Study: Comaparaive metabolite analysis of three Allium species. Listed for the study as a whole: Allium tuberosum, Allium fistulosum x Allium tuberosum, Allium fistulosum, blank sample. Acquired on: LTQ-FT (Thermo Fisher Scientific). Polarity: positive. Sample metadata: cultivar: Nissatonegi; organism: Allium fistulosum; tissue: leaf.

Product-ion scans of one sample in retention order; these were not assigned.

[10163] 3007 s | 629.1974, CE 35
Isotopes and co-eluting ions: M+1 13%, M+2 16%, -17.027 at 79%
222.9203/103
241.2826/106
270.9889/100
355.2913/103
370.7153/132
387.3044/100
397.4240/99
398.4584/103
402.1909/125
408.1168/152
414.4308/116
415.3325/285
436.2936/143
439.3920/102
465.1000/103
466.9788/122
470.3679/178
474.9832/127
488.4398/183
516.2241/198
542.4238/127
554.6219/111
556.6656/165
564.2662/109
570.6824/220
585.5368/110
591.2671/361
592.4552/333
593.3608/150
597.3173/778
598.2615/108
601.5131/119
610.4004/999
611.5241/465
613.1019/180
614.1443/142

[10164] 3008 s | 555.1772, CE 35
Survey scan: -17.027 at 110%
396.0536/136
406.9315/138
412.8024/100
427.4091/134
442.0989/117
457.9482/368
461.1020/153
467.4059/186
474.5214/90
477.8123/157
481.1446/113
482.1530/159
483.4429/124
490.1146/201
491.5244/265
492.5525/93
495.4509/140
497.2612/96
499.9989/139
505.3513/118
509.2490/110
512.2880/200
520.7811/140
526.2543/127
529.8893/213
534.0872/367
534.7426/275
536.2821/239
537.2002/413
538.2372/388
539.5555/256
540.3130/115
542.8376/369
543.6544/127
544.5954/183
548.6365/999

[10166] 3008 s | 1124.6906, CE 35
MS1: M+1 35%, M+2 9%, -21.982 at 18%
994.5571/33
995.6667/71
1038.6616/37
1065.7566/417
1066.6353/999
1067.6099/68
1096.6591/39
1105.7362/99
1106.6511/256

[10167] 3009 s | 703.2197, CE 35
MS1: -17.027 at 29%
207.2075/126
223.0705/120
251.0375/63
265.1380/92
267.1442/231
268.0325/65
281.0194/304
282.0143/105
296.8608/216
298.0028/77
314.8176/109
321.8624/110
341.0292/220
342.0439/210
355.0675/281
356.1134/258
371.0269/350
371.9954/327
429.0479/886
430.0991/716
444.8871/784
445.8959/700
463.0811/160
503.3777/72
519.5437/124
540.1416/103
540.9149/70
567.1782/172
581.0552/140
612.9077/999
655.7398/63
666.4462/577
667.5131/843
684.3826/330
685.2462/618
686.3289/168

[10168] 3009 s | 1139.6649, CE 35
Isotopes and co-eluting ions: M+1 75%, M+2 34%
1010.5482/37
1053.5935/31
1081.6040/999
1082.6926/91
1111.6343/23
1121.5972/377
1122.7979/38

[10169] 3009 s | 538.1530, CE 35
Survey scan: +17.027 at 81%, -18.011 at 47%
268.9198/167
270.0972/46
282.2481/119
283.1231/275
289.1465/41
296.0981/64
298.0666/43
299.3073/138
326.3498/57
351.4003/47
365.0669/44
367.3619/46
374.6620/88
375.8978/65
384.7886/72
395.1255/43
400.8887/42
429.1552/43
435.3629/74
439.5043/55
472.3370/51
491.4111/102
496.5110/80
501.1110/52
501.9776/77
506.3242/51
507.2744/117
508.5330/89
509.4117/80
510.4337/110
519.3697/399
520.4247/999
521.2870/937
522.2822/187
529.2886/95
530.0646/48

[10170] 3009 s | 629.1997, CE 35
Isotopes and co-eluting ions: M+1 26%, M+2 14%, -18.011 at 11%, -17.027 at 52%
267.1335/117
299.8185/149
335.2955/117
340.6946/102
355.0443/246
360.8964/113
367.3715/216
371.0716/286
371.9218/368
387.2638/118
388.2554/107
402.2247/128
415.3253/420
417.3492/122
436.1985/103
494.4266/124
500.3193/178
513.1505/101
538.8201/135
553.2529/259
577.9879/129
583.5735/324
590.9335/133
592.4679/320
593.6293/372
596.5677/169
597.3481/570
600.5406/111
601.9642/161
609.5987/124
610.4756/999
611.3478/813
612.2077/194
614.6335/112
616.3483/165
620.5086/102

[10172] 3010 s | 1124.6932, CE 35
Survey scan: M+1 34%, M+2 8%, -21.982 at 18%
864.4792/23
994.6709/34
995.5989/78
1037.7258/21
1038.7156/52
1065.8542/548
1066.6744/999
1067.6150/83
1096.8057/31
1105.6398/82
1106.6897/283
1107.7751/21

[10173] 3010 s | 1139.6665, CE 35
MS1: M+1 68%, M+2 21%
1010.5182/37
1053.4783/29
1081.5631/999
1082.6127/75
1111.6311/29
1121.5779/378
1122.6343/26

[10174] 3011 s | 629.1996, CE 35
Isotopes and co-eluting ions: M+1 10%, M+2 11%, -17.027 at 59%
220.9526/140
223.0939/116
244.1180/147
267.0142/105
271.0428/105
300.2896/102
304.1757/100
315.2299/103
355.1998/223
356.1253/172
361.0750/124
372.0280/296
375.0795/109
402.3875/111
404.3781/176
415.2681/578
425.0988/129
436.3170/96
445.2305/100
529.3159/178
556.6635/105
557.4702/110
569.5021/107
570.4825/145
574.2402/103
582.6970/124
583.5347/179
591.3980/268
592.3878/106
593.3714/802
596.6530/199
597.4413/490
598.3560/347
610.2917/908
611.4295/999
615.3826/111

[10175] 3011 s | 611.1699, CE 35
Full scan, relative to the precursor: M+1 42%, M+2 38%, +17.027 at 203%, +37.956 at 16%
195.0772/118
196.0842/83
225.2799/20
236.1645/57
237.1759/49
337.2448/20
365.2291/67
366.2344/100
367.2319/46
368.2195/59
369.2856/80
397.3245/437
398.3102/836
399.3460/137
405.1990/20
436.2359/88
437.2670/125
448.1970/370
449.2358/999
450.3074/150
578.2795/277
579.3193/85
592.2288/33
593.3488/39

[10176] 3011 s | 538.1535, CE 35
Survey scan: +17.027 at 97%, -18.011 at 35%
195.0914/88
235.1078/73
281.2111/107
282.2917/213
283.2014/283
284.7959/127
296.3516/145
308.3254/88
314.9574/103
317.1218/168
323.3428/84
326.1801/90
333.2757/95
336.3973/79
343.1483/100
372.3276/83
392.3622/84
402.4853/77
407.3039/149
425.7757/105
435.4066/98
444.9303/83
470.0158/124
491.5880/162
496.8417/85
502.0859/291
505.3981/134
506.7803/114
509.6517/107
510.4399/310
519.3448/806
520.4119/543
521.2701/999
522.3649/612
528.4738/392
529.6450/444

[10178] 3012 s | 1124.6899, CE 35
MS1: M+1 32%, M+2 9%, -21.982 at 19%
864.5236/20
994.5933/20
995.5718/82
1038.6719/42
1065.8137/311
1066.6694/999
1067.7593/71
1096.6528/31
1105.7788/67
1106.7070/273
1107.6919/26

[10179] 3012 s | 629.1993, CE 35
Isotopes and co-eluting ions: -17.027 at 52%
221.1511/244
222.9720/122
225.2153/156
240.0811/93
251.3065/156
281.2253/112
315.2103/95
361.3586/133
370.9855/163
372.1120/277
385.3099/92
405.2551/91
415.3363/622
416.2354/229
432.2753/102
433.0604/92
437.3089/123
446.1320/244
488.7022/98
489.5830/167
516.4853/139
522.3273/96
553.1262/245
554.3624/128
554.9640/115
567.5109/107
581.0067/94
582.7162/245
588.6021/156
591.4449/152
593.5345/367
597.4321/823
600.8615/126
604.8528/160
610.4035/979
611.4083/999

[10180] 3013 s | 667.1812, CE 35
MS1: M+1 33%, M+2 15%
221.1685/120
311.3757/270
325.3051/243
336.2533/130
337.3659/201
338.3854/159
340.9829/679
355.3304/145
428.9849/999
438.0527/118
443.3203/234
444.9035/206
463.4865/242
489.1108/140
517.3781/127
518.6814/261
553.3444/374
554.4103/222
560.6490/268
579.6490/129
595.4693/162
600.2453/203
607.2822/170
609.5572/252
610.4964/454
611.4415/134
616.4814/111
620.4359/370
621.3957/645
623.5832/141
629.8118/317
631.0413/425
648.4060/944
649.4086/688
650.4896/357
651.3408/265

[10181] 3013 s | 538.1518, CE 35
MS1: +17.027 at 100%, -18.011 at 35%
207.1976/80
265.1846/70
266.9354/74
279.1353/87
281.2026/132
283.1380/255
284.0297/93
288.8477/85
312.8590/107
326.3449/103
337.4095/103
351.2419/73
398.6868/120
407.8094/104
425.9670/92
455.8755/78
463.0993/83
469.8828/267
473.3132/76
477.2798/137
481.2987/109
481.9385/105
491.1098/101
492.3150/126
495.3064/120
496.1635/160
501.3333/82
505.2625/178
506.2794/76
509.9434/147
519.4416/344
520.7079/826
521.4210/999
522.2628/147
528.3249/214
529.2675/185

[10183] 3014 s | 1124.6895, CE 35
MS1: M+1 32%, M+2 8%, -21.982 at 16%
864.5314/27
994.6880/49
995.6278/73
1037.7646/23
1038.7484/37
1065.7769/639
1066.7046/999
1067.7548/66
1096.6252/43
1105.6475/110
1106.6663/276

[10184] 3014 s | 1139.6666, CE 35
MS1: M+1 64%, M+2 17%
1010.6145/46
1053.6890/26
1081.6080/999
1082.5763/83
1121.6428/390
1122.6726/39

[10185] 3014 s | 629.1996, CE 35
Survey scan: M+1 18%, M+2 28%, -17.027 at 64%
208.0194/97
259.1971/159
265.0241/85
318.3520/138
322.1337/100
354.9365/125
371.2884/113
372.1278/236
373.2736/82
373.9086/134
388.3659/119
396.8239/118
405.3958/109
415.3158/395
416.1540/150
429.4099/277
443.4490/124
446.2135/180
453.9801/85
469.9355/106
475.3260/84
479.8428/98
488.6580/163
498.2311/252
544.6896/209
553.6417/183
582.7774/99
583.4939/147
591.2891/305
592.3873/417
593.4072/493
596.5214/729
597.5106/345
598.4356/362
610.4134/863
611.4122/999

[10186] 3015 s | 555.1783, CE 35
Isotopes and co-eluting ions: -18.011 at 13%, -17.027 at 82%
368.9974/122
379.3211/79
396.3560/139
421.3143/116
426.8422/125
452.0377/287
462.5521/81
468.7362/228
470.2858/82
472.9539/136
474.6571/187
482.9695/216
497.7654/141
498.9450/92
499.5568/159
505.0918/176
510.4343/134
511.3384/108
515.6700/81
518.9548/184
519.7402/136
520.9009/201
522.9451/107
523.6294/79
526.8363/130
528.9371/93
531.4958/138
534.9934/351
536.3592/352
537.3388/303
538.1937/324
539.5909/220
542.8561/999
543.8550/214
546.1028/89
548.6047/968

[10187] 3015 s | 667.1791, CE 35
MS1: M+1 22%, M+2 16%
311.3243/180
325.2923/243
338.3525/132
341.2055/380
355.0905/164
379.8850/135
414.2298/122
428.9849/999
445.2817/182
481.1836/140
489.2711/181
495.3437/137
503.7164/146
518.3306/312
519.2044/149
553.2712/437
554.1934/314
579.2767/274
584.6309/173
602.2662/125
602.8875/114
609.2594/200
610.2909/543
616.3486/302
619.9144/145
621.3087/259
631.3237/813
632.3005/162
634.4559/176
635.5170/114
639.6247/159
648.3975/795
649.4333/556
650.3699/193
651.1907/300
657.6422/120

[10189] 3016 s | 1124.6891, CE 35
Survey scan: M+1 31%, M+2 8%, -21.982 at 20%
864.4603/21
994.6344/26
995.5688/82
1038.7386/45
1065.6399/371
1066.6123/999
1067.5951/98
1096.6589/34
1105.6925/89
1106.6819/260

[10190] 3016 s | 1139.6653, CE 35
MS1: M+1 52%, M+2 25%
1010.4965/37
1053.6816/24
1081.6324/999
1082.5876/102
1111.6365/24
1121.6011/387
1122.7201/56

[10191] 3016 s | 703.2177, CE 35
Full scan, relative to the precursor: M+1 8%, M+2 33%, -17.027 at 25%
207.0266/52
223.1157/137
265.1987/68
267.1191/248
268.1093/96
281.1500/334
282.1434/130
296.7659/156
298.0379/61
315.0070/110
321.8097/50
325.1781/73
341.0128/263
342.0468/187
355.1601/478
356.0599/208
370.9581/412
372.0170/210
428.9872/701
430.0206/483
444.9273/726
446.0154/612
503.2029/129
519.8782/114
540.0813/90
597.0691/52
598.1465/67
612.9864/999
651.5546/71
657.0793/110
665.7255/153
666.5998/379
667.5467/610
684.5593/229
685.3115/857
686.3212/166

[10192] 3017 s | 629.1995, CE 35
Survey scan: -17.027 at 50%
195.1307/85
207.2324/93
209.1031/111
223.0695/179
281.1132/146
356.0789/128
371.3491/214
372.0422/121
407.3557/109
415.3237/464
416.1483/179
421.2780/90
429.4362/112
462.3882/113
463.8207/276
498.8455/87
506.3325/170
516.3961/163
524.8467/151
536.3221/106
537.5757/183
538.2940/90
538.9940/235
568.2142/161
579.4653/86
582.5445/320
584.5056/85
585.3987/213
591.5143/386
592.7241/352
593.5054/108
594.1089/129
597.1714/871
598.1899/114
610.4997/999
611.4562/960

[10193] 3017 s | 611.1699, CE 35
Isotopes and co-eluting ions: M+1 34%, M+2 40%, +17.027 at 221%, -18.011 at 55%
174.2046/26
195.0576/115
196.1288/68
236.1474/65
237.2204/30
365.2515/43
366.2012/95
367.1250/29
368.2350/47
369.1852/101
397.2587/472
398.2627/992
399.3043/131
414.2928/20
435.1257/30
436.0435/63
437.1547/133
448.1972/475
449.2178/999
450.2014/146
578.2516/339
579.4088/74
592.3082/22
593.3738/60

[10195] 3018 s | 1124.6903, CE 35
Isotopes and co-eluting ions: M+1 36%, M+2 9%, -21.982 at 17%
863.4928/20
864.5192/20
994.6711/52
995.5918/76
1037.6438/25
1038.6481/39
1062.8202/20
1065.6260/696
1066.6202/999
1067.7014/67
1095.6548/29
1096.6171/32
1105.6931/157
1106.6637/245

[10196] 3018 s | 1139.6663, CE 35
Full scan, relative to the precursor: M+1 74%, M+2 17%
1010.6211/39
1053.6160/24
1081.6024/999
1082.7126/79
1111.6252/29
1121.5959/364
1122.6664/31

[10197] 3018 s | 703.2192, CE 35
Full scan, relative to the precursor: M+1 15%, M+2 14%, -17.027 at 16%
221.2275/41
223.0886/64
265.0129/97
267.0337/95
268.1466/70
281.2058/124
282.1359/95
296.8994/87
314.9500/82
315.6870/47
341.0742/149
342.0811/103
353.4313/48
355.0394/151
356.0032/173
371.0758/230
372.0286/171
429.0923/374
430.0486/281
444.9311/299
445.9524/414
462.5120/60
463.4945/74
488.3180/56
503.1688/100
504.1241/43
540.0825/44
586.0811/47
612.9381/855
657.3987/41
665.6893/118
666.4597/157
667.4791/639
684.4902/280
685.3200/999
686.5014/47

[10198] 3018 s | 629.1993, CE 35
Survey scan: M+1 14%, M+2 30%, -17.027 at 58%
223.2066/79
224.2722/95
265.2255/72
317.2789/139
356.2856/96
371.0966/87
372.3035/195
390.0775/70
415.2808/271
416.2747/103
420.6829/117
435.1510/77
436.4039/87
446.2343/96
459.2054/72
463.3846/344
469.2202/177
502.3207/87
509.8350/100
516.5405/112
538.5970/90
552.1918/130
557.2283/70
580.5724/76
582.7471/107
592.4987/168
593.5192/123
597.0695/551
598.2081/147
600.3193/111
601.9837/76
610.5066/999
611.4066/885
612.5145/106
613.2463/79
618.0416/111

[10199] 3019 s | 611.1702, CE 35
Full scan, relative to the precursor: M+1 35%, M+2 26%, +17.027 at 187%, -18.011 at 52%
193.2335/26
195.0770/140
196.0594/86
224.2303/23
237.2945/50
365.1982/48
366.1951/116
367.1611/34
368.1149/62
369.1494/75
397.2334/399
398.2186/920
399.3044/147
436.3408/84
437.2094/110
438.2432/23
448.1414/378
449.1938/999
450.2133/170
578.2292/318
579.2966/72
592.3605/43
593.2863/34

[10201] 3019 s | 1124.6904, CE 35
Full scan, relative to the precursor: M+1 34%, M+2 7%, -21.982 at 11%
864.5505/24
994.5911/61
995.6008/79
1037.6523/25
1038.6267/42
1065.6420/659
1066.6108/999
1067.7109/65
1095.5627/25
1096.6394/37
1105.6384/156
1106.6174/268

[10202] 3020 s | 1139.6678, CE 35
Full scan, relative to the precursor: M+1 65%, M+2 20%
1010.4729/50
1053.5737/35
1081.5706/999
1082.7104/83
1111.5867/30
1121.6321/391
1122.5730/42

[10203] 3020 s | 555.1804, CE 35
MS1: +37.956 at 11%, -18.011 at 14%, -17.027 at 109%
396.3349/118
407.1469/95
426.2100/129
427.1856/143
428.0497/79
429.0394/106
451.7997/138
457.7852/294
460.9438/187
463.4881/115
468.5394/107
474.5410/156
481.8715/183
489.9131/238
497.4927/113
498.8135/175
504.5840/140
510.9792/80
520.7388/119
526.5274/85
527.1880/169
528.8770/378
529.8539/329
530.8286/96
531.8871/105
533.5643/104
534.6636/245
536.2923/202
537.2084/412
538.2258/675
539.5017/267
540.7750/127
543.1990/370
546.0124/228
548.4613/999
549.2294/122

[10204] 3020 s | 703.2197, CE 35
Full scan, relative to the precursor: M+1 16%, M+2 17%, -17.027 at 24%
207.0817/64
223.1092/134
264.9657/65
267.0029/92
268.1256/63
281.1335/148
282.2067/69
296.9481/55
314.9185/220
325.0083/58
341.1194/202
341.9852/98
355.1203/283
356.0408/202
370.9482/364
372.0530/154
429.0562/728
430.1071/460
444.8431/490
445.9100/415
463.3980/195
503.2136/87
518.7485/45
540.2692/49
541.1674/49
553.6924/46
597.1906/64
612.9426/940
641.3872/66
643.4578/77
665.3077/51
666.3784/279
667.4808/684
684.5751/251
685.3788/999
686.4197/235

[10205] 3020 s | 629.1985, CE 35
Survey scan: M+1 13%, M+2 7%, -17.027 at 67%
207.1068/135
272.0740/68
310.2250/79
311.2643/72
330.3132/75
333.3726/88
336.8593/83
369.2413/64
372.1126/197
375.3610/91
382.4138/116
404.4207/88
415.1660/239
420.2077/65
424.2824/69
446.2599/124
463.6910/182
464.3665/160
487.1583/68
499.2065/63
500.2889/76
501.2382/84
509.2728/87
537.6242/83
583.3079/87
584.1977/89
592.8056/194
593.6263/135
596.6843/249
597.4641/425
598.2247/77
600.6013/78
610.4892/999
611.2778/674
612.0764/114
613.5560/131

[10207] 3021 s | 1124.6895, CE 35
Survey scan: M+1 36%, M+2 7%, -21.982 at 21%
864.5806/25
994.6471/34
995.5713/82
1038.6833/40
1065.7690/466
1066.6344/999
1067.7048/69
1096.8036/43
1105.7273/86
1106.7169/281

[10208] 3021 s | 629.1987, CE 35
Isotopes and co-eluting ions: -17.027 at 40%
314.9818/156
328.9591/127
349.3807/164
355.0962/112
356.1740/177
369.4520/98
371.2779/294
372.1409/108
407.1443/91
415.1924/351
437.2766/140
440.4064/115
448.3472/108
455.4818/169
463.5635/499
508.8218/163
525.3638/100
539.4018/120
555.0203/95
570.6744/225
571.3710/96
579.9644/88
582.4548/229
583.4578/292
585.4482/100
591.5352/186
592.4266/359
593.3519/169
596.3178/142
597.3884/356
598.2606/91
602.4374/88
610.4652/850
611.4357/999
613.2599/107
619.5401/159

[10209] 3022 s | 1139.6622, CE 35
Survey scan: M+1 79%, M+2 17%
1010.5117/54
1053.6096/31
1081.5356/999
1082.6823/78
1111.6461/26
1121.5898/374
1122.6726/36

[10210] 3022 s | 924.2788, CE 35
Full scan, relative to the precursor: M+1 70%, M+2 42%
267.1050/77
281.1462/244
325.0864/212
327.2364/73
341.0835/484
355.0638/511
370.9355/206
379.2977/62
415.1002/113
428.9291/999
445.0240/186
502.9965/179
518.8859/189
547.4515/63
573.3729/68
576.3780/117
609.2038/113
627.2310/81
645.3677/60
670.1620/75
682.4167/82
746.7758/67
791.4509/70
842.5707/61
860.4291/72
864.5305/64
877.4673/64
878.4154/113
881.4022/65
885.7492/67
886.9186/59
888.0887/240
888.8594/311
895.5298/183
905.6335/169
906.8153/171
